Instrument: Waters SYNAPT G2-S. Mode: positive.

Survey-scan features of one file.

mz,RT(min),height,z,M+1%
218.102,0.61,8.7e2,-,-
261.093,0.61,8.3e2,-,-
164.071,0.61,7.8e2,-,-
306.116,0.61,4.8e2,-,-
176.038,0.61,4.2e2,-,-
172.060,0.63,5.5e3,-,-
130.123,0.63,5.5e3,-,-
194.043,0.63,3.3e3,-,-
268.946,0.63,3.1e3,-,-
261.145,0.63,3.1e3,-,-
101.060,0.63,3.1e3,-,-
252.972,0.63,3.0e3,-,-
313.052,0.63,2.5e3,-,-
343.063,0.63,2.4e3,-,-
129.066,0.63,2.2e3,-,-
274.102,0.63,1.4e3,-,-
200.128,0.63,1.0e3,-,-
247.078,0.63,9.5e2,-,-
147.077,0.63,9.3e2,-,-
172.108,0.63,8.4e2,-,-
362.014,0.63,5.9e2,-,-
1029.291,0.64,4.3e3,-,-
391.026,0.64,3.9e3,-,-
1013.317,0.64,2.6e3,1,49
133.061,0.64,2.1e3,-,-
389.019,0.64,2.1e3,-,-
273.156,0.64,1.7e3,-,-
139.098,0.64,1.6e3,-,-
163.042,0.64,7.5e2,-,-
202.070,0.64,6.1e2,-,-
158.027,0.64,5.9e2,-,-
363.067,0.64,4.5e2,-,-
409.020,0.66,6.8e3,1,14
341.047,0.66,5.9e3,-,-
167.093,0.66,5.5e3,-,-
393.982,0.66,4.9e3,-,-
250.038,0.66,4.3e3,-,-
991.334,0.66,3.6e3,-,-
186.022,0.66,3.5e3,-,-
258.097,0.66,2.6e3,-,-
175.024,0.66,2.3e3,-,-
199.043,0.66,2.2e3,-,-
212.008,0.66,2.0e3,-,-
437.972,0.66,1.8e3,-,-
204.033,0.66,1.3e3,-,-
391.009,0.66,9.6e2,-,-
973.326,0.66,9.4e2,-,-
201.956,0.66,9.1e2,-,-
561.193,0.66,8.2e2,-,-
232.027,0.66,7.6e2,-,-
811.272,0.66,6.4e2,-,-
146.045,0.66,4.9e2,-,-
487.165,0.66,4.7e2,-,-
248.113,0.68,3.8e3,-,-
154.097,0.68,3.5e3,-,-
160.060,0.68,3.2e3,-,-
429.078,0.68,2.6e3,-,-
238.072,0.68,2.4e3,-,-
195.077,0.68,2.1e3,-,-
212.056,0.68,1.5e3,-,-
413.104,0.68,1.5e3,-,-
247.127,0.68,1.0e3,-,-
244.093,0.68,7.1e2,-,-
158.912,0.68,6.5e2,-,-
200.103,0.69,6.0e3,-,-
245.077,0.69,5.3e3,-,-
321.116,0.69,5.2e3,-,-
342.118,0.69,4.9e3,-,-
157.097,0.69,4.6e3,-,-
337.089,0.69,4.4e3,-,-
305.134,0.69,4.4e3,-,-
269.074,0.69,4.1e3,-,-
128.082,0.69,3.9e3,-,-
104.071,0.69,3.7e3,-,-
185.092,0.69,3.6e3,-,-
189.123,0.69,3.3e3,-,-
507.060,0.69,2.6e3,-,-
175.119,0.69,2.2e3,-,-
156.077,0.69,2.1e3,-,-
533.221,0.69,1.8e3,-,-
198.037,0.69,1.4e3,-,-
178.086,0.69,1.4e3,-,-
111.056,0.69,1.4e3,-,-
289.140,0.69,1.0e3,-,-
148.040,0.69,9.8e2,-,-
274.091,0.69,8.9e2,-,-
174.886,0.69,6.9e2,-,-
195.113,0.71,7.1e3,-,-
156.065,0.71,7.1e3,-,-
145.050,0.71,6.7e3,-,-
258.108,0.71,6.3e3,-,-
348.070,0.71,5.8e3,-,-
330.118,0.71,5.6e3,-,-
302.087,0.71,5.4e3,-,-
121.040,0.71,5.0e3,-,-
331.161,0.71,4.9e3,-,-
223.108,0.71,4.4e3,-,-
168.066,0.71,4.3e3,-,-
142.086,0.71,4.0e3,-,-
112.050,0.71,3.8e3,-,-
216.123,0.71,3.8e3,-,-
172.097,0.71,3.7e3,-,-
226.083,0.71,3.3e3,-,-
122.024,0.71,3.0e3,-,-
219.134,0.71,2.6e3,-,-
106.029,0.71,2.6e3,-,-
260.124,0.71,2.5e3,-,-
154.050,0.71,2.5e3,-,-
410.075,0.71,2.4e3,-,-
152.070,0.71,2.4e3,-,-
154.086,0.71,2.4e3,-,-
280.139,0.71,2.2e3,-,-
203.139,0.71,2.2e3,-,-
156.102,0.71,1.9e3,-,-
242.112,0.71,1.6e3,-,-
137.059,0.71,1.5e3,-,-
234.134,0.71,1.4e3,-,-
108.044,0.71,1.0e3,-,-
298.052,0.71,8.3e2,-,-
234.044,0.71,8.2e2,-,-
240.086,0.71,7.9e2,-,-
174.113,0.71,7.9e2,-,-
251.104,0.71,4.8e2,-,-
256.129,0.71,4.4e2,-,-
364.063,0.73,6.5e3,-,-
138.055,0.73,6.3e3,-,-
155.082,0.73,6.2e3,-,-
290.124,0.73,5.2e3,1,16
152.056,0.73,4.2e3,-,-
244.117,0.73,3.4e3,-,-
442.191,0.73,2.2e3,-,-
200.091,0.73,2.2e3,-,-
381.117,0.73,2.0e3,-,-
408.052,0.73,2.0e3,-,-
186.113,0.73,2.0e3,-,-
186.076,0.73,1.8e3,-,-
276.108,0.73,1.7e3,-,-
393.100,0.73,1.6e3,-,-
127.087,0.73,1.5e3,-,-
319.161,0.73,1.5e3,-,-
272.113,0.73,1.4e3,-,-
243.098,0.73,1.2e3,-,-
246.133,0.73,1.1e3,-,-
112.087,0.73,9.8e2,-,-
226.119,0.73,9.4e2,-,-
359.193,0.73,8.2e2,-,-
203.103,0.73,8.0e2,-,-
243.044,0.73,7.7e2,-,-
251.070,0.73,5.1e2,-,-
164.036,0.73,4.7e2,-,-
289.055,0.75,5.4e3,-,-
144.066,0.75,5.3e3,-,-
314.036,0.75,2.5e3,-,-
102.055,0.75,2.4e3,-,-
303.156,0.75,2.3e3,-,-
144.113,0.75,2.1e3,-,-
151.060,0.75,1.8e3,-,-
188.092,0.75,1.7e3,-,-
156.087,0.75,1.5e3,-,-
146.081,0.75,1.4e3,-,-
226.070,0.75,1.2e3,-,-
187.071,0.75,8.6e2,-,-
288.107,0.75,7.6e2,-,-
274.130,0.75,6.4e2,-,-
314.107,0.75,6.2e2,-,-
280.136,0.75,4.2e2,-,-
224.091,0.76,6.9e3,-,-
241.129,0.76,6.5e3,-,-
122.060,0.76,5.8e3,-,-
367.074,0.76,5.3e3,-,-
136.062,0.76,4.9e3,-,-
383.048,0.76,4.8e3,-,-
208.064,0.76,2.9e3,-,-
162.058,0.76,2.6e3,-,-
533.219,0.76,2.6e3,-,-
124.076,0.76,2.2e3,-,-
207.063,0.76,2.1e3,-,-
134.060,0.76,2.1e3,-,-
225.090,0.76,2.0e3,-,-
179.118,0.76,1.2e3,-,-
400.069,0.76,8.9e2,-,-
162.076,0.76,7.6e2,-,-
127.061,0.78,4.2e3,-,-
190.071,0.78,3.5e3,-,-
172.061,0.78,2.5e3,-,-
148.061,0.78,2.1e3,-,-
499.117,0.78,1.7e3,-,-
244.129,0.78,1.0e3,-,-
167.118,0.78,6.0e2,-,-
276.090,0.80,7.3e3,1,21
126.055,0.80,7.2e3,-,-
327.011,0.80,5.0e3,-,-
210.113,0.80,3.5e3,-,-
496.165,0.80,3.3e3,-,-
316.103,0.80,3.3e3,-,-
201.087,0.80,2.8e3,-,-
501.120,0.80,2.4e3,-,-
115.087,0.80,2.3e3,-,-
220.129,0.80,2.3e3,-,-
334.113,0.80,2.1e3,-,-
135.005,0.80,1.8e3,-,-
246.097,0.80,1.7e3,-,-
183.075,0.80,1.2e3,-,-
303.118,0.80,1.1e3,-,-
246.042,0.80,9.6e2,-,-
297.107,0.80,5.3e2,-,-
177.033,0.80,4.5e2,-,-
158.129,0.81,4.0e3,-,-
233.113,0.81,3.8e3,-,-
165.065,0.81,3.3e3,-,-
171.113,0.81,3.2e3,-,-
430.198,0.81,3.2e3,-,-
227.091,0.81,3.0e3,-,-
459.088,0.81,3.0e3,-,-
370.074,0.81,3.0e3,-,-
443.115,0.81,2.7e3,-,-
274.103,0.81,2.7e3,-,-
135.029,0.81,2.7e3,-,-
250.038,0.81,2.5e3,-,-
186.021,0.81,2.3e3,-,-
203.139,0.81,2.3e3,-,-
262.093,0.81,1.7e3,-,-
203.050,0.81,1.7e3,-,-
204.033,0.81,1.3e3,-,-
199.021,0.81,8.7e2,-,-
298.099,0.81,6.3e2,-,-
218.139,0.81,4.9e2,-,-
184.108,0.84,7.0e3,-,-
230.114,0.84,6.6e3,-,-
261.094,0.84,6.3e3,-,-
261.144,0.84,6.0e3,-,-
227.103,0.84,4.0e3,1,11
243.098,0.84,4.0e3,-,-
184.060,0.84,3.6e3,-,-
205.138,0.84,3.2e3,-,-
227.066,0.84,3.1e3,-,-
253.082,0.84,2.8e3,-,-
166.049,0.84,2.7e3,-,-
319.096,0.84,2.0e3,-,-
199.108,0.84,2.0e3,-,-
204.087,0.84,1.9e3,-,-
231.145,0.84,1.8e3,-,-
275.159,0.84,1.8e3,-,-
111.008,0.84,1.7e3,-,-
140.034,0.84,1.7e3,-,-
210.076,0.84,1.2e3,-,-
241.082,0.84,1.1e3,-,-
212.092,0.84,1.0e3,-,-
197.005,0.84,9.4e2,-,-
242.115,0.84,9.0e2,-,-
387.199,0.84,7.4e2,-,-
159.029,0.84,7.3e2,-,-
308.080,0.84,6.6e2,-,-
201.035,0.84,5.1e2,-,-
167.071,0.86,6.3e3,-,-
180.052,0.86,6.1e3,-,-
170.045,0.86,5.8e3,-,-
213.124,0.86,5.8e3,1,12
326.123,0.86,5.6e3,1,15
256.082,0.86,4.9e3,-,-
383.095,0.86,4.8e3,-,-
399.068,0.86,4.5e3,-,-
124.039,0.86,4.5e3,-,-
210.037,0.86,4.2e3,-,-
217.119,0.86,3.5e3,-,-
617.241,0.86,2.8e3,-,-
244.118,0.86,2.6e3,-,-
326.090,0.86,1.6e3,-,-
198.088,0.86,1.6e3,-,-
257.113,0.86,1.6e3,-,-
112.039,0.86,1.5e3,-,-
243.145,0.86,1.4e3,-,-
245.124,0.86,1.3e3,-,-
253.118,0.86,1.1e3,-,-
107.050,0.86,1.0e3,-,-
267.144,0.86,9.7e2,-,-
192.066,0.86,8.8e2,-,-
149.061,0.86,8.8e2,-,-
258.081,0.86,6.0e2,-,-
359.156,0.86,5.6e2,-,-
264.091,0.86,4.9e2,-,-
220.083,0.88,4.0e3,-,-
164.057,0.88,2.5e3,-,-
218.048,0.88,2.2e3,-,-
100.076,0.88,1.9e3,-,-
332.097,0.88,1.7e3,-,-
223.108,0.88,1.5e3,-,-
306.155,0.88,1.5e3,-,-
255.097,0.88,1.3e3,-,-
260.077,0.88,8.8e2,-,-
275.123,0.88,8.3e2,-,-
300.119,0.88,7.3e2,-,-
308.113,0.88,6.0e2,-,-
216.032,0.89,7.3e3,-,-
156.066,0.89,6.8e3,-,-
231.084,0.89,6.4e3,-,-
264.053,0.89,4.7e3,-,-
169.061,0.89,3.5e3,-,-
275.008,0.89,3.3e3,-,-
180.102,0.89,3.3e3,-,-
214.119,0.89,3.2e3,-,-
284.024,0.89,3.1e3,-,-
200.038,0.89,3.0e3,-,-
143.082,0.89,2.7e3,-,-
156.981,0.89,2.6e3,-,-
101.060,0.89,2.4e3,-,-
229.032,0.89,2.4e3,-,-
347.156,0.89,2.4e3,-,-
197.092,0.89,2.0e3,-,-
528.124,0.89,2.0e3,-,-
179.081,0.89,1.7e3,-,-
354.079,0.89,1.4e3,-,-
226.108,0.89,1.3e3,-,-
259.030,0.89,1.3e3,-,-
220.062,0.89,1.3e3,-,-
154.098,0.89,1.2e3,-,-
564.082,0.89,9.6e2,-,-
548.107,0.89,9.1e2,-,-
370.051,0.89,8.6e2,-,-
118.086,0.89,8.4e2,-,-
178.049,0.89,7.0e2,-,-
184.097,0.89,7.0e2,-,-
160.076,0.91,7.4e3,-,-
177.102,0.91,6.7e3,-,-
122.025,0.91,5.3e3,-,-
191.037,0.91,3.3e3,-,-
398.068,0.91,3.0e3,-,-
143.034,0.91,2.7e3,-,-
119.016,0.91,2.5e3,-,-
223.021,0.91,1.9e3,-,-
176.092,0.91,1.9e3,-,-
209.093,0.91,1.7e3,-,-
227.139,0.91,1.5e3,-,-
341.048,0.91,1.3e3,-,-
195.026,0.91,1.3e3,-,-
125.024,0.91,9.7e2,-,-
358.112,0.91,4.6e2,-,-
187.108,0.93,5.9e3,-,-
297.058,0.93,5.9e3,-,-
269.111,0.93,4.2e3,-,-
169.097,0.93,3.3e3,-,-
183.113,0.93,2.6e3,-,-
338.087,0.93,2.5e3,-,-
158.081,0.93,2.3e3,-,-
124.076,0.93,2.1e3,-,-
329.145,0.93,2.1e3,-,-
343.064,0.93,2.0e3,-,-
141.102,0.93,1.8e3,-,-
285.085,0.93,1.7e3,-,-
211.108,0.93,1.6e3,-,-
145.050,0.93,1.6e3,-,-
242.064,0.93,1.3e3,-,-
488.175,0.93,1.0e3,-,-
506.187,0.93,1.0e3,-,-
317.172,0.93,1.0e3,-,-
247.129,0.93,9.2e2,-,-
319.100,0.93,7.0e2,-,-
327.069,0.93,5.2e2,-,-
340.102,0.93,4.3e2,-,-
636.084,0.95,6.1e3,-,-
229.118,0.95,5.3e3,-,-
136.062,0.95,3.8e3,-,-
259.075,0.95,3.5e3,-,-
163.061,0.95,3.0e3,-,-
286.139,0.95,2.9e3,-,-
221.092,0.95,2.2e3,-,-
370.074,0.95,1.7e3,-,-
288.119,0.95,1.5e3,-,-
483.084,0.95,1.4e3,-,-
296.081,0.95,1.3e3,-,-
228.085,0.95,1.3e3,-,-
416.156,0.95,1.3e3,-,-
187.058,0.95,1.3e3,-,-
371.057,0.95,1.3e3,-,-
256.093,0.95,1.2e3,-,-
278.066,0.95,1.1e3,-,-
355.063,0.95,1.1e3,-,-
181.097,0.95,1.0e3,-,-
242.102,0.95,8.0e2,-,-
165.103,0.95,7.5e2,-,-
310.099,0.95,6.8e2,-,-
256.118,0.95,4.7e2,-,-
421.084,0.96,4.7e3,-,-
226.119,0.96,2.8e3,-,-
370.172,0.96,2.4e3,-,-
139.050,0.96,2.2e3,-,-
185.042,0.96,2.0e3,-,-
184.108,0.96,1.9e3,-,-
186.076,0.96,1.8e3,-,-
141.018,0.96,1.5e3,-,-
196.097,0.96,1.3e3,-,-
154.049,0.96,1.3e3,-,-
246.164,0.96,1.2e3,-,-
349.072,0.96,9.5e2,-,-
207.113,0.96,8.5e2,-,-
616.262,0.96,7.4e2,-,-
234.042,0.96,6.9e2,-,-
224.102,0.96,4.9e2,-,-
222.079,0.96,4.7e2,-,-
126.022,0.96,3.7e2,-,-
